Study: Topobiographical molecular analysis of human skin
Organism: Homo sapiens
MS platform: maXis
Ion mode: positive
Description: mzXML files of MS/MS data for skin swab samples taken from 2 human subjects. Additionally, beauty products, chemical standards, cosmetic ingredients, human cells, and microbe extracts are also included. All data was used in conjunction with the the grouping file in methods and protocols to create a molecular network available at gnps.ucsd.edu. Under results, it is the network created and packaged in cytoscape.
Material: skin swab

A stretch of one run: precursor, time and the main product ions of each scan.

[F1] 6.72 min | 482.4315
strong (>30%): 283.1737 465.3786
medium (5-30%): 89.0603 105.0346 117.0904 133.0848 146.0880 164.1107 177.1095 183.2093 186.1290 256.2405 272.2669 282.1562 284.1856 318.8366 330.1967 336.2576 340.1991 372.0868 465.4518 466.3806

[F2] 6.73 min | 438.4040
strong (>30%): 239.1500 421.3523
medium (5-30%): 95.0880 102.0688 107.9748 133.0419 143.1044 151.0961 162.0466 177.1113 183.2125 195.1266 227.2445 238.1419 240.1517 253.1216 269.2266 358.2882 369.2504 379.3394 422.3545 428.2614

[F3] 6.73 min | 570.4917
strong (>30%): 221.1371 371.2299 553.4310
medium (5-30%): 115.0854 133.0891 153.0906 161.1005 177.1167 188.1443 196.0969 235.0654 271.2628 283.2613 315.2894 327.6871 372.2302 403.1681 529.5139 531.3704 554.4373 555.4458 568.3516

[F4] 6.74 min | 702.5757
strong (>30%): 133.0845 265.1591 271.2637 283.2633 685.5084
medium (5-30%): 153.0291 198.1177 223.1643 267.1786 299.0083 311.2531 315.2928 325.2012 361.1955 437.2484 503.3033 609.0100 619.0206 676.0542 686.5078 687.5132 700.0636

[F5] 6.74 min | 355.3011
strong (>30%): 115.0491 138.0646 142.9347 144.9296 169.1329 171.1166 243.2124 331.2979 332.3059 335.2484 337.9476 353.1677 353.2694

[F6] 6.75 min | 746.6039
strong (>30%): 133.0877 177.1129 221.1413 283.2609 370.9485 729.5394 730.5258 738.9789 739.4839 741.4518 741.9653 743.3954 744.5674
medium (5-30%): 137.1341 235.7944 287.1776 297.2713 331.2126 390.7423 547.8041 646.6771 654.1814

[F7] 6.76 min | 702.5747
strong (>30%): 133.0857 283.2608 503.3009 613.3449 684.0695 685.5035 700.4158
medium (5-30%): 183.0253 189.0479 210.9596 215.0567 217.1054 333.2963 463.2494 487.6630 569.0245 639.4321 671.0644 677.9007 695.4582 698.5596 700.3422

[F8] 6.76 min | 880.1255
strong (>30%): 133.0867 283.2632
medium (5-30%): 111.0442 166.0930 177.1097 188.1060 195.1258 243.1255 269.1432 284.2655 525.2924 656.3798 684.4959 765.7163 776.9916 813.8850 858.4592 860.3535 873.4658 876.0060 878.0609 878.4875

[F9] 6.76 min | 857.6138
strong (>30%): 283.2636 284.2651
medium (5-30%): 131.0724 133.0855 137.0607 144.0739 177.1135 201.1148 239.2361 253.1689 311.2951 331.1826 419.2244 481.2713 525.2889 562.3666 798.3788 815.4834 819.4850 849.0577 854.5922 855.8807

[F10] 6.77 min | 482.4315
strong (>30%): 283.1745 465.3778 466.3834
medium (5-30%): 133.0862 134.0890 177.1090 221.1371 265.1647 271.2661 284.1808 315.2849 467.3766
weak (<5%): 89.0584 117.0946 157.1041 175.1309 178.1154 183.2085 239.1465 263.1318 285.1819 399.3055

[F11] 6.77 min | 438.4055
strong (>30%): 133.0844 239.1476 421.3530 422.3546
medium (5-30%): 117.0903 132.9593 151.0975 177.1120 195.1214 199.1251 221.1377 241.1488 271.2660 315.2813 334.2044 340.2027 353.1879 391.3398 395.9036 401.2182 423.3478
weak (<5%): 240.1504

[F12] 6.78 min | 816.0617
strong (>30%): 283.2641 284.2664 813.5349 814.0381 814.5375
medium (5-30%): 177.1146 221.1413 285.2677 317.2516 331.1728 393.2076 419.2265 455.3246 481.2534 569.3237 613.3599 644.9644 710.7723 774.9648 787.7803 810.4535 814.1874

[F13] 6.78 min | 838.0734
strong (>30%): 133.0851 283.2623 834.6139 835.5507 836.0524 836.5555
medium (5-30%): 131.0716 155.0685 157.0841 177.1119 221.1363 239.2392 243.1223 284.2657 327.1997 331.1754 393.2056 525.2841 551.3090 835.0526 835.4619 835.6264

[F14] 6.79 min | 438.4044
strong (>30%): 239.1495 421.3532 422.3580
medium (5-30%): 133.0867 151.0972 177.1122 195.1219 221.1415 227.2339 240.1504 271.2626 340.2139 423.3601
weak (<5%): 107.9645 134.0872 142.9950 178.1138 239.1124 241.1480 272.2678 315.2985 357.2785

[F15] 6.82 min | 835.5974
strong (>30%): 283.2636
medium (5-30%): 133.0849 153.0881 177.1107 221.1411 223.1019 243.1226 284.2640 287.1462 305.1504 310.2963 349.1905 355.2849 525.2852 526.2935 569.3224 796.9901 813.6415 815.1621 827.0325 827.5391 829.5261

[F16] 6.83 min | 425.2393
strong (>30%): 133.0840 133.1083 151.0996 159.1064 190.1265 190.1978 223.2088 261.1103 275.8663 317.2374 318.1907 323.8903 365.1971 369.1548 378.3274 385.1775 386.1861 422.3733

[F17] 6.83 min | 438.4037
strong (>30%): 239.1493 421.3525
medium (5-30%): 127.1507 133.0866 134.0896 154.0095 177.1108 195.1236 196.1274 221.1372 240.1521 241.1565 259.0103 355.2810 356.2843 357.2884 422.3589
weak (<5%): 151.0948 201.9757 227.2330 243.1752 421.6913

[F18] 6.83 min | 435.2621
strong (>30%): 239.1503 355.2818 421.3524
medium (5-30%): 117.0916 133.0848 141.1135 172.9864 177.1131 195.1238 227.2457 315.2857 356.2810 365.1472 367.3197 377.2935 422.3630 433.2927
weak (<5%): 113.1304 250.2576 259.1351 268.1836 330.3122

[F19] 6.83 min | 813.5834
strong (>30%): 283.2628
medium (5-30%): 99.0444 133.0866 134.0896 177.1178 195.1236 239.2382 243.1206 255.2310 256.2356 261.1320 283.1749 284.2656 287.1455 349.1735 415.2541 438.2356 476.3147 481.2654 774.4770 805.0167 811.5204

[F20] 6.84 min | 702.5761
strong (>30%): 133.0854 177.1112 283.2619 365.1432 503.3071 685.5120 686.5108
medium (5-30%): 239.2382 263.1768 267.1816 283.1754 379.9007 393.7267 504.3023 686.4411 686.9318 686.9948 687.4431 691.3582 694.9529 696.4535 699.5004

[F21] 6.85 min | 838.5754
strong (>30%): 283.2628 284.2653 835.5534 836.0511 836.5491
medium (5-30%): 133.0847 177.1103 195.1166 283.1770 305.1533 308.1914 349.1879 393.2048 437.2266 503.3155 569.3068 587.4235 591.2875 786.3855 796.4708 836.1072 837.0633

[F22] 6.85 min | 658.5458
strong (>30%): 459.2824 641.4861 642.4833
medium (5-30%): 131.0711 133.0826 134.9565 183.2088 184.2242 271.2626 283.2597 285.2737 308.1914 309.1869 375.2071 453.3072 460.2902 481.2826 523.8010 537.3194 637.4202 647.4607 653.4296

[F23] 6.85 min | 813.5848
strong (>30%): 283.2644
medium (5-30%): 133.0863 177.1166 282.8677 283.3127 284.2666 285.2737 287.1496 331.1726 349.1877 357.1899 393.2031 415.2530 459.2698 481.2642 508.2742 525.2855 587.4042 774.4795 805.0398 805.5209 807.9911

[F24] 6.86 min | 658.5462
strong (>30%): 459.2841 641.4843
medium (5-30%): 133.0868 137.1061 177.1143 221.1384 223.0751 243.1224 283.2629 300.1851 309.1809 309.2766 315.2933 460.2829 468.7988 534.2958 639.7236 642.4268 642.4869 653.4152 654.0946 656.7408

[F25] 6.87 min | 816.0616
strong (>30%): 283.2632 284.2685 813.5392 814.0388 814.5402
medium (5-30%): 133.0863 177.1119 221.1416 285.2762 375.1903 481.2654 525.2908 805.5265 806.0333 807.5013 808.0054
weak (<5%): 371.2293 454.2686 455.3498 501.2644 580.8372 813.3779

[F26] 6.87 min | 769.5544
strong (>30%): 283.2639
medium (5-30%): 123.1165 133.0845 155.0672 190.1155 217.1032 225.1108 239.2341 284.2662 331.1732 349.1848 349.2722 383.2757 525.2911 543.3951 544.3912 670.8892 760.9940 762.0101 763.4871 763.9753 766.4976

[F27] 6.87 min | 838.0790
strong (>30%): 283.2640 835.5547 836.0512 836.5519
medium (5-30%): 95.0491 131.0746 133.0856 177.1121 284.2676 285.2758 349.1812 499.3625 525.2927 796.9860 827.0260 834.6154
weak (<5%): 140.0668 147.1013 158.1174 171.0983 587.4100 799.2103

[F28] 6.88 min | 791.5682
strong (>30%): 283.2629
medium (5-30%): 133.0865 173.0752 175.0968 177.1127 239.1538 284.2680 288.1486 349.1904 371.2328 415.2586 481.2656 482.2732 491.0273 685.7187 689.2531 708.4310 783.5076 785.4820 788.2040
weak (<5%): 199.0926 285.2735

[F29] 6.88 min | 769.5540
strong (>30%): 283.2637
medium (5-30%): 111.0462 133.0864 137.0642 177.1126 221.2260 284.2687 285.2652 357.2387 435.3255 437.2453 481.2608 553.7482 587.4180 740.0015 741.2947 761.0004 761.4989 766.4645 767.4756 767.5823 767.9844

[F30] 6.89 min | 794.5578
strong (>30%): 283.2637 284.2664 791.5277 792.0274
medium (5-30%): 133.0871 175.0991 221.1350 261.1359 375.1993 463.2664 481.2587 525.2872 617.8705 631.4351 783.0073 783.5127 785.3766 786.4969 790.5908 790.9974 792.5266 793.0314

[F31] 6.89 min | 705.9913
strong (>30%): 283.2639 365.1374 702.5355 703.4728
medium (5-30%): 133.0858 177.1108 282.2461 284.2671 287.1505 331.1745 362.2086 383.1848 594.0427 625.3033 694.9568 695.4650 698.4333 701.7632 703.5320 703.7924 703.9741 704.4584

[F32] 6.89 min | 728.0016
strong (>30%): 283.2639 725.4901 725.9878
medium (5-30%): 95.0840 131.0746 133.0842 171.1790 284.2656 285.2647 309.1869 313.1640 353.2255 481.2608 489.2887 672.9299 690.7989 717.4816 719.4512 720.4542 725.2433 725.9209 726.4850

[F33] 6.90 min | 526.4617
strong (>30%): 177.1118 327.2005 509.4043 510.4067
medium (5-30%): 119.0865 133.0859 145.1225 146.1239 161.1214 183.2103 221.1308 227.2412 257.2596 265.1637 271.2614 283.1806 315.2892 328.2050 329.2046 448.2449 465.3755 511.4036

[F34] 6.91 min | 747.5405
strong (>30%): 283.2639 284.2659
medium (5-30%): 133.0854 201.1090 217.1053 269.1361 287.1514 355.2760 393.2008 442.2134 525.2989 627.4028 631.4257 691.2952 708.9555 710.4112 722.2133 727.4465 739.4890 741.4588 743.7866 744.4730

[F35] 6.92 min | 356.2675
strong (>30%): 119.0822 156.1460 163.0705 179.0688 197.2290 198.2227 207.9757 259.2627 259.2918 263.2391 295.2733 313.2871 321.2784 331.3050

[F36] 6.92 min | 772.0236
strong (>30%): 283.2638 769.5115 770.0135
medium (5-30%): 113.0616 133.0874 135.0489 255.2321 256.2318 284.2686 305.1602 327.2002 400.3025 708.4203 719.4950 730.9348 731.9243 749.9537 760.9755 761.5115 763.4839 769.0005 770.5137

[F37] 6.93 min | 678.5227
strong (>30%): 283.2634 337.1047 365.1363 672.9399
medium (5-30%): 102.0697 121.1019 233.1817 273.1685 307.1732 327.2024 329.1907 349.1882 389.2608 558.0234 568.8586 632.0832 642.0340 673.9695 674.5342 676.1265 676.4644 676.5224

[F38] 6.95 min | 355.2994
strong (>30%): 132.0850 151.1411 152.0101 199.1488 314.3122 331.2980
medium (5-30%): 97.0483 259.2664 277.2914 285.9088 313.2941 353.1799

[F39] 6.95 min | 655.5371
strong (>30%): 115.1162 173.1543 231.1941 641.4792
medium (5-30%): 117.0903 133.0861 212.1250 251.1926 256.1800 267.1753 275.1865 278.1893 291.2145 311.2531 317.8468 332.7159 353.2294 366.1382 437.8140 459.2842 462.9971 594.3119

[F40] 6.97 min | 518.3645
strong (>30%): 421.3529 438.3786
medium (5-30%): 133.0873 146.0926 175.0924 177.1120 191.0404 205.0045 239.1512 281.2464 302.1931 305.1588 308.2192 342.8957 422.3518 423.3598 431.1747 436.3838 439.3815 497.8619 507.3870 511.8842

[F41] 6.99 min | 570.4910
strong (>30%): 553.4310
medium (5-30%): 133.0863 134.0894 177.1128 199.1010 221.1360 265.1617 271.2585 309.2772 315.2899 327.2057 328.2015 371.2221 372.2297 413.2376 443.3356 444.3247 485.1239 491.3105 509.4003 554.4363 555.4350

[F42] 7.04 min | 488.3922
strong (>30%): 115.0724 154.9632 183.1140 203.1725 233.8809 244.1650 245.1322 281.1749 315.1725 418.3214 427.1138 439.1542 442.7111 457.6648 467.3835 468.3855 471.1088

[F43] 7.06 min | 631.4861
strong (>30%): 89.0565 96.0928 124.0768 133.0901 261.1089 262.1070 283.2613 287.0965 353.2254 378.9982 397.2811 507.2059 513.3773 528.5118 547.3763 567.2140 622.9269 627.4079 628.3131 628.4814 629.2372 629.7856

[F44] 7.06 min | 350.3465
strong (>30%): 151.0964 333.3008
medium (5-30%): 89.0583 127.1484 133.0867 134.0917 141.1653 152.0786 152.0987 183.2027 213.1482 227.9293 245.2473 257.2452 263.8738 271.2627 291.8931 307.3192 309.2042 309.2811 334.3051 335.3055

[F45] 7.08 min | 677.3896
strong (>30%): 243.1212 283.2615 365.1367 557.4052 675.4746
medium (5-30%): 129.0565 141.0897 188.1031 258.8340 345.8175 366.1431 388.2580 401.2615 529.3666 558.4052 597.3881 648.7357 666.0927 666.4398 672.4396 673.7446 675.7949

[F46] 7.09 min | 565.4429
strong (>30%): 124.0779 133.0842 134.0894 144.0776 416.8301 556.8984 557.4015 559.3716
medium (5-30%): 118.0927 177.1129 283.2622 323.9293 355.3883 365.1430 399.8132 458.7966 487.3684 550.3797 554.8478 557.8903 559.8799 560.3829

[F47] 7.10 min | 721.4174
strong (>30%): 133.0806 601.4346 602.4343
medium (5-30%): 95.0509 166.1055 221.1429 232.1265 274.1811 284.2769 309.2740 317.1979 324.1797 353.1466 371.2236 407.9960 619.4400 622.4546 641.4901 685.4680 687.4474 701.3991 715.1559

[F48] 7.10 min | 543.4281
strong (>30%): 534.8829 535.3883 537.3624
medium (5-30%): 123.0435 133.0278 133.0823 177.1130 295.6876 329.2957 343.2231 442.4765 446.2946 478.9340 491.0620 492.8656 495.3316 499.0732 535.8852 540.3462 540.9286 541.6826 541.8168

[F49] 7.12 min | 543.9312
strong (>30%): 133.0864 177.1124 492.3694 534.8864 535.3834 535.8835 537.3668
medium (5-30%): 102.0666 131.0745 269.0010 289.1598 315.1793 325.8822 349.7735 391.1897 397.1975 398.3672 492.8771 495.3453 497.3469 537.8630 538.3773

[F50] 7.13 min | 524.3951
strong (>30%): 512.8723 513.3744 515.3477 521.3842 521.8837 522.3793
medium (5-30%): 97.0990 100.0878 117.0944 177.1053 328.2445 330.2379 333.1917 339.7292 372.2932 391.1848 421.2354 475.3040 514.3838 515.8561 516.3586 521.3359

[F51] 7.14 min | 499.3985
strong (>30%): 490.8573 491.3605 493.3368
medium (5-30%): 133.0864 177.1129 276.1541 395.2237 421.1991 439.8245 448.3362 449.3432 449.8386 450.8149 451.3116 482.3493 491.8618 492.3687 493.8404 493.8987 497.3538
weak (<5%): 252.1671 440.3198

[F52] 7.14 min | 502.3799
strong (>30%): 133.0871 490.8593 491.3609 491.8601 493.3354 493.8452 499.3728 499.8769 500.3742 500.8772
medium (5-30%): 134.0895 177.1128 327.7602 359.2505 421.1929 422.1852 427.2997 439.2122 451.3140 482.8512 494.3395 500.3250

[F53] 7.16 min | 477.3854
strong (>30%): 468.8458 469.3488 471.3249
medium (5-30%): 101.0589 124.0802 133.0855 221.1435 232.1295 329.3073 342.2004 349.7728 362.2192 370.7357 371.2340 373.2170 426.3213 439.1720 457.1786 460.3332 469.8444 471.8252 472.3277

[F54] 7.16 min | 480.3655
strong (>30%): 373.2153 468.8461 469.3464 471.3223 471.8272 477.8616
medium (5-30%): 180.9989 310.7025 318.7050 329.3039 330.2363 330.3122 362.2153 371.2357 394.3108 428.8085 440.2031 460.3388 469.8458 472.3254 477.3575 478.8651

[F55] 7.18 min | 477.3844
strong (>30%): 468.8466 469.3504 471.3226
medium (5-30%): 133.0845 167.0912 175.1004 177.1096 206.1334 285.1529 285.2778 317.7192 327.7577 341.1384 362.2239 428.8022 429.3058 439.1696 460.3089 469.8415 470.3454 471.8257 472.3238

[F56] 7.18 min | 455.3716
strong (>30%): 446.8345 447.3343 449.3112
medium (5-30%): 93.0651 133.0845 177.1102 197.2232 266.1688 276.1603 285.2781 298.1391 348.7249 351.2003 352.2473 386.2123 435.3671 447.8320 448.3404 448.8315 449.0126 449.8101 453.3793

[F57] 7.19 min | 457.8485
strong (>30%): 446.8318 447.3363 447.8291 449.3082 449.8135 455.3437 455.8419
medium (5-30%): 133.0866 177.1161 210.1162 221.1372 232.1368 266.1817 298.1081 340.2137 340.7210 351.1983 351.6913 438.3201 448.3219 450.3078 456.3363

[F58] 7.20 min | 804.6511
strong (>30%): 103.0755 115.0576 117.0903 133.0830 177.1099 215.0946 221.1370 251.0475 265.1415 283.2643 311.2971 376.1975 405.2223 591.3505 636.1332 644.4340 743.5667 787.5779 788.5765 789.5699 796.5372 800.5092

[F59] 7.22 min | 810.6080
strong (>30%): 116.0834 251.1797 265.1284 279.1217 303.1339 308.1459 319.2339 331.8241 348.2473 415.2528 459.2738 514.8572 525.2852 543.3362 568.6638 613.3298 711.4502 802.7210 806.6057 807.6068 807.9229 808.5200

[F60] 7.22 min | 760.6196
strong (>30%): 177.1160 283.2588 285.2789 743.5474 744.5554
medium (5-30%): 115.1108 237.2281 239.1490 265.1655 299.2177 301.8372 311.9512 322.7139 328.2916 329.0954 337.1035 460.9626 550.4556 587.4055 612.3208 742.8488 753.0328

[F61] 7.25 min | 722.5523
strong (>30%): 133.0849 134.0850 243.1231 259.0809 311.2945 715.1013 718.5575 719.4583 719.5742 720.5748 720.9645
medium (5-30%): 117.0882 193.1210 245.1761 309.2027 337.1076 370.7688 541.6099 617.7206 640.1668 701.5209 720.5391

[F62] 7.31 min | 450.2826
strong (>30%): 369.2979 370.2985
medium (5-30%): 133.0861 371.3042
weak (<5%): 226.1201 236.1974 365.1385 369.3720 435.3604

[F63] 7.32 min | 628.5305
strong (>30%): 133.0875 283.2610 311.2944 415.2502 611.4704 612.4747
medium (5-30%): 102.0686 124.0823 137.1362 155.0993 177.1117 221.1394 284.2628 285.2788 289.1685 309.1935 310.1873 329.3031 417.3632 461.3819 567.4377 621.9265
